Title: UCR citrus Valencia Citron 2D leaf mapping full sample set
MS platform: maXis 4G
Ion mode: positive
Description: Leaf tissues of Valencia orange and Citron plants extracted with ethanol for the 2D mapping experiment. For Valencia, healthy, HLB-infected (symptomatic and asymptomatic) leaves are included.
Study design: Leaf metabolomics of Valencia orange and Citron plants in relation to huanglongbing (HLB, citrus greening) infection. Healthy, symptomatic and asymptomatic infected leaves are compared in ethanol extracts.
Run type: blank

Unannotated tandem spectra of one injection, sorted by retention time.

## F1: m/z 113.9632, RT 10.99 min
82.9920 25
90.9397 18
91.0035 34
91.9993 23
94.0047 14
99.0206 12
100.0046 22
100.9421 19
101.0071 33
102.0103 20
102.8568 5
103.0057 16
104.0079 12
113.9630 100

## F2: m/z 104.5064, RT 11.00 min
81.9889 83
92.0019 100
92.9993 87

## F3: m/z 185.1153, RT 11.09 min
84.0772 11
106.9375 6
114.9576 10
115.9677 12
116.9723 21
143.9610 19
144.9652 5
144.9794 10
148.9650 12
150.9755 8
157.9758 9
161.9674 16
162.9872 7
163.9425 7
163.9826 11
167.9585 8
173.9864 7
180.0331 14
185.1159 100

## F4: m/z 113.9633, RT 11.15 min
79.0543 26
80.9306 10
81.9913 26
90.9476 15
91.0006 100
92.0002 56
99.9978 30
101.0096 36
102.0153 19
103.0081 57
104.0094 39
106.9490 14
107.9424 21
113.9646 93

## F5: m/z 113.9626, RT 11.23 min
90.0029 10
90.9450 10
91.0003 100
100.0049 11
103.0128 29
113.9618 14

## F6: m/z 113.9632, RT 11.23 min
81.9931 11
90.9472 12
90.9997 100
92.0030 12
100.0061 13
100.9406 5
102.0081 17
103.0111 67
111.0202 15
113.9600 31

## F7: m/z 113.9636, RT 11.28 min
89.9610 27
89.9992 37
90.9493 54
91.0018 54
92.0009 55
100.0055 100
101.0029 60
103.0078 53
113.9638 64

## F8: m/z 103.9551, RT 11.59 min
92.9974 100

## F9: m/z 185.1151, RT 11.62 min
132.0007 5
145.9495 7
148.9562 6
149.9559 9
150.9592 12
161.9747 11
162.9795 14
164.0047 9
168.9617 7
177.9806 6
180.0157 12
185.1137 100

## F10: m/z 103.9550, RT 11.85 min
92.9986 100

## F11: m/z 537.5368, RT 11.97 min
137.1244 3
169.1057 3
194.9630 4
254.2552 3
260.9975 3
281.2965 20
282.2373 6
282.2820 99
283.2798 13
284.2941 4
285.1418 4
299.3064 27
300.3145 4
301.3143 3
381.7923 5
384.8231 4
393.2935 5
409.7978 3
422.8792 4
489.8097 10
490.7686 3
507.8331 3
534.2964 3
537.5395 100

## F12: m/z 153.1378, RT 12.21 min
114.9447 9
126.0662 15
129.9428 15
153.1376 100

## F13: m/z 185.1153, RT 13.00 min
121.9662 7
141.9914 8
143.9467 12
144.9816 7
161.9647 4
162.9877 17
163.9897 12
176.0490 7
179.9755 8
185.1170 100

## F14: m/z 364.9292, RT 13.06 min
90.9764 9
152.9668 6
154.0201 10
158.9606 8
170.0408 8
176.9777 5
193.0934 8
203.0463 6
215.9936 11
220.0871 5
226.9395 10
233.9421 5
237.9579 5
237.9818 7
238.0820 11
247.1339 7
275.8909 6
295.1230 7
296.8792 6
327.7897 11
332.2108 7
336.8195 9
363.0906 7
363.1783 10
364.9302 100

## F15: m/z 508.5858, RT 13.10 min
141.0519 3
204.1818 3
206.8890 3
231.0990 3
234.8066 2
249.7892 2
276.8684 3
332.8107 1
335.6798 1
337.1856 2
343.2380 4
402.8828 2
411.8216 3
459.7184 1
470.7874 1
484.1944 2
488.3807 2
490.5981 2
501.7855 2
502.8231 2
503.8369 2
506.2591 1
506.2982 2
506.5607 2
508.5848 100

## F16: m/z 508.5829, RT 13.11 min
148.0452 2
165.0645 3
165.0908 2
204.8914 2
221.1153 2
256.3126 2
259.9005 2
284.3292 4
294.8787 2
309.1994 1
312.8100 2
382.9270 2
383.8243 2
393.7548 2
401.1685 2
406.8610 1
408.2742 1
433.0645 2
463.9398 2
466.7907 1
468.7564 1
468.7909 1
485.8178 1
486.2921 1
486.8019 1
488.0992 2
489.8349 1
504.5434 2
504.7938 2
505.3379 1
506.1836 1
506.2574 1
508.5803 100

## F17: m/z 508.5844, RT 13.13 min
86.0603 2
99.0416 2
123.0380 2
195.9710 1
204.8583 2
207.0995 1
216.0015 1
229.0160 1
256.3030 1
263.0377 1
265.9517 1
278.1712 1
281.1156 1
283.1153 1
332.8073 1
364.9308 1
367.8190 2
371.1752 1
379.8013 1
425.0661 3
426.8386 1
444.1350 2
448.1742 2
449.1911 2
450.7532 1
457.2842 2
466.7858 3
466.8235 1
469.7999 2
471.9429 1
477.9342 2
488.7653 1
503.8204 2
505.3537 1
505.7851 4
508.5851 100

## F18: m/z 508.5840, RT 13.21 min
173.9859 1
218.0701 3
221.1563 4
230.8881 3
233.9860 5
281.8620 2
284.3242 2
294.8643 2
301.7921 6
357.1491 2
373.8369 2
382.9642 2
393.2912 2
395.1617 3
401.7858 2
408.7888 2
422.8491 2
425.8617 3
426.8370 3
440.7893 2
449.7406 2
459.8862 3
485.9743 3
491.4620 2
503.8067 4
505.8272 2
506.2596 3
506.5741 2
507.0718 2
508.5824 100

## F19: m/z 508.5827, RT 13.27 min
174.1358 2
219.8631 1
226.9527 3
233.1415 3
244.9818 2
255.0517 3
260.9160 2
282.8846 2
283.1730 2
295.8654 2
321.0066 3
335.8762 2
388.9062 4
395.8006 3
399.7852 3
440.8212 1
445.2478 2
462.8908 2
464.3476 2
466.7827 3
489.2845 2
489.4258 2
491.0540 2
503.8222 4
505.3849 2
505.8344 2
506.2577 1
506.3284 2
506.5680 1
506.9918 3
508.5836 100

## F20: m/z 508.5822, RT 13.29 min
209.7697 2
261.1021 4
282.8846 3
284.3336 5
294.8880 2
296.8036 3
334.8066 2
386.9105 3
390.9162 1
421.7277 2
424.8027 3
439.9952 2
449.3510 2
462.0953 1
467.8032 3
472.9159 2
486.8056 2
501.8156 1
503.8464 2
505.0735 1
505.2504 1
506.4823 2
506.5324 3
506.5808 2
508.5843 100

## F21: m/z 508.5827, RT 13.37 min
134.0947 3
152.9641 3
173.9872 2
175.0967 2
189.8732 2
190.9143 2
194.8785 1
206.8991 2
254.2428 2
257.3032 2
282.2825 2
310.3259 2
310.7465 3
329.1549 3
363.7846 2
364.9377 2
382.0640 2
401.7987 2
407.1630 3
423.2257 2
426.8393 2
448.2274 3
466.7827 1
468.7669 2
468.8526 2
470.7725 3
485.7994 2
486.7993 3
500.8868 2
502.8730 2
503.8087 1
504.8262 2
506.3537 2
506.4698 2
506.5940 2
508.5822 100

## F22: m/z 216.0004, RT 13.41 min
80.9443 14
87.9758 30
100.0740 11
120.9892 9
150.9752 8
173.9892 100
174.9985 11
189.0134 11
193.0048 7
194.9435 10
195.0014 8
201.0022 9
203.0172 21
205.0268 6
214.0207 7

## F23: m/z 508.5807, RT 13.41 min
87.9710 2
197.8625 2
205.8781 2
219.0603 2
220.9321 2
246.1249 3
268.2960 2
284.3008 3
284.3260 4
288.7416 2
293.2123 2
293.8621 2
295.8750 2
303.1478 2
341.1626 2
356.3471 1
357.1974 3
364.9152 3
365.8190 3
419.1923 3
429.8107 3
439.2292 1
463.4112 1
466.7817 2
467.2587 4
467.8716 3
468.7600 2
468.8525 3
470.7846 2
479.8326 1
497.2880 1
502.9576 2
503.8183 5
506.2571 2
506.5560 2
508.5812 100

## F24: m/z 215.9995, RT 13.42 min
87.9757 100
90.9758 8
150.9741 8
162.9882 10
173.9886 26
174.9564 7
174.9690 9
192.9351 16
193.0040 46
193.0261 7
195.0016 10
197.1341 15
215.9976 28

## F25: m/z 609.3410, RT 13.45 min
139.0378 2
150.9997 2
173.9860 4
282.2771 3
295.8917 2
318.9471 4
346.2033 2
353.9221 4
371.0350 2
380.9057 2
402.7729 2
411.2037 3
447.1857 3
467.9651 5
479.2690 2
488.8027 3
510.9727 2
538.9855 4
546.7233 2
549.9368 3
551.2207 2
565.4337 2
571.0359 2
587.3976 1
590.3246 1
594.8832 2
603.3524 6
606.4482 3
607.4203 2
607.4652 2
607.5673 2
609.3419 100

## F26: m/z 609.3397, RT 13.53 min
106.9653 5
177.1313 5
189.9695 5
197.1966 6
216.0094 9
294.9485 5
307.2254 6
341.2632 3
351.9142 3
364.2151 4
366.9507 4
374.2826 3
404.0861 7
409.9281 3
429.8378 4
437.1606 4
442.7239 6
486.8022 3
527.0204 6
546.7084 3
559.1819 6
565.4598 4
595.4455 4
597.7465 4
605.3239 4
606.0043 6
606.2014 4
606.4338 5
607.1010 2
607.3569 3
607.4982 3
609.3400 100

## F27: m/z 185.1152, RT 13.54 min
115.9633 9
135.9683 5
143.9171 9
148.9699 9
150.9828 13
151.9717 9
161.9701 5
162.9946 37
163.9850 20
179.9783 11
185.1121 100

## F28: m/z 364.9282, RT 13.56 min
104.0085 6
152.9619 7
169.9440 5
173.9861 5
175.9885 4
185.8878 5
193.0836 5
195.9572 4
209.0726 7
226.9550 7
237.9796 6
243.0376 4
295.8752 7
324.1548 5
344.9186 5
361.7070 8
363.1625 9
363.2131 9
364.9289 100

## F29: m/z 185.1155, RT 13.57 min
116.9557 6
121.9650 4
122.9569 8
132.9683 8
161.9706 8
162.9941 33
163.9892 11
164.1395 4
173.9866 3
185.1146 100

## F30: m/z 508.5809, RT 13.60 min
87.9809 3
123.1130 3
181.9552 2
212.8647 2
215.9990 3
232.8840 4
256.3036 5
257.2482 2
257.2959 3
284.3309 3
295.8643 3
303.8138 3
344.8315 2
348.8008 2
382.9594 3
385.8499 2
388.9163 3
396.1655 2
426.7946 2
449.7859 2
453.0663 2
466.7922 2
468.2195 3
468.7842 1
468.8365 3
468.8665 2
469.1532 2
484.8164 2
486.7863 2
488.8000 2
488.9854 2
503.8144 3
505.3118 2
505.3513 2
506.5626 2
508.5818 100

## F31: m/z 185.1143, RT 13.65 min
74.9363 9
114.9455 10
145.9562 9
161.9698 21
162.9910 22
163.9886 13
165.9034 6
172.9924 9
174.9791 12
185.1157 100

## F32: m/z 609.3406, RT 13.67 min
105.0567 9
134.0924 5
134.9998 5
171.9977 5
205.1191 5
216.0283 3
280.9096 3
341.9435 5
365.1123 5
367.1472 6
386.8915 3
404.2498 5
438.3743 6
453.2328 3
487.0915 5
506.3245 6
516.3599 3
552.4802 4
560.3077 3
565.1246 4
565.4631 5
570.6536 4
607.3177 6
607.5149 4
609.3422 100

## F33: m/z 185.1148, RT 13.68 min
90.9591 11
113.0662 7
121.9666 7
143.9535 7
144.9313 8
148.9265 8
148.9448 11
161.9674 6
162.9932 21
163.9816 8
167.0901 9
169.1442 10
174.0673 7
179.9915 5
185.1169 100

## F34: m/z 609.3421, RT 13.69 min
147.0116 5
227.1649 6
237.0623 7
245.1056 4
291.9743 8
297.1658 5
337.0555 4
364.9292 4
382.8155 5
394.8894 4
400.7909 3
438.2513 7
440.7301 5
448.8333 4
455.2255 6
503.3383 5
529.9252 4
588.8621 5
606.1470 3
607.3773 9
607.5380 3
609.3421 100

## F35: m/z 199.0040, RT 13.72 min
148.9859 21
154.9591 9
158.9725 23
170.0996 10
177.0044 14
199.0018 100

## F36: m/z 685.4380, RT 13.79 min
87.9802 3
101.0671 5
147.0875 3
158.0610 2
177.1046 2
188.1040 4
192.9024 3
195.9688 2
197.0748 3
231.1258 2
247.0417 3
258.9251 2
288.9391 2
325.2018 2
362.9050 3
364.9179 2
440.2028 2
455.9689 2
475.6875 3
514.1595 2
539.3316 3
574.3046 2
597.9542 5
608.4007 2
614.4656 2
639.3270 2
664.1604 2
664.5073 2
682.3187 2
682.5541 2
683.3141 2
685.4384 100

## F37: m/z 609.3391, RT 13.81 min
89.0601 4
129.0483 5
132.9899 3
193.2006 3
237.9846 3
270.1165 4
290.0371 4
300.8676 3
303.1563 4
303.9014 4
310.3025 4
331.2148 3
356.9381 3
366.9160 3
385.9015 2
408.8855 3
408.9430 3
427.8735 3
436.9440 3
442.0974 5
452.9053 3
456.2185 2
472.7874 3
520.9032 3
528.4155 3
540.1658 2
592.3880 3
606.3314 4
607.0237 3
607.3201 4
607.4936 2
609.3367 100

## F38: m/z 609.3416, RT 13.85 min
185.1141 4
201.0823 4
203.0144 3
205.1013 4
213.0826 3
214.1319 7
216.0000 4
263.9257 3
276.8722 5
355.1482 4
378.1815 3
381.1904 3
386.9105 7
387.8547 4
388.9075 3
408.9034 3
425.9782 3
428.8446 3
470.7974 3
476.8647 3
504.3134 4
508.7827 4
548.7198 3
565.4442 4
590.5552 3
595.2731 7
606.3666 2
607.1547 5
607.3418 4
607.5486 3
609.3380 100

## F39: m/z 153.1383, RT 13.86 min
152.0792 40
152.9388 9
153.0304 6
153.0967 12
153.1357 100

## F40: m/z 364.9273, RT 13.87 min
208.8911 5
229.1342 9
298.0742 7
344.9370 7
363.1571 16
363.2228 15
364.9268 100
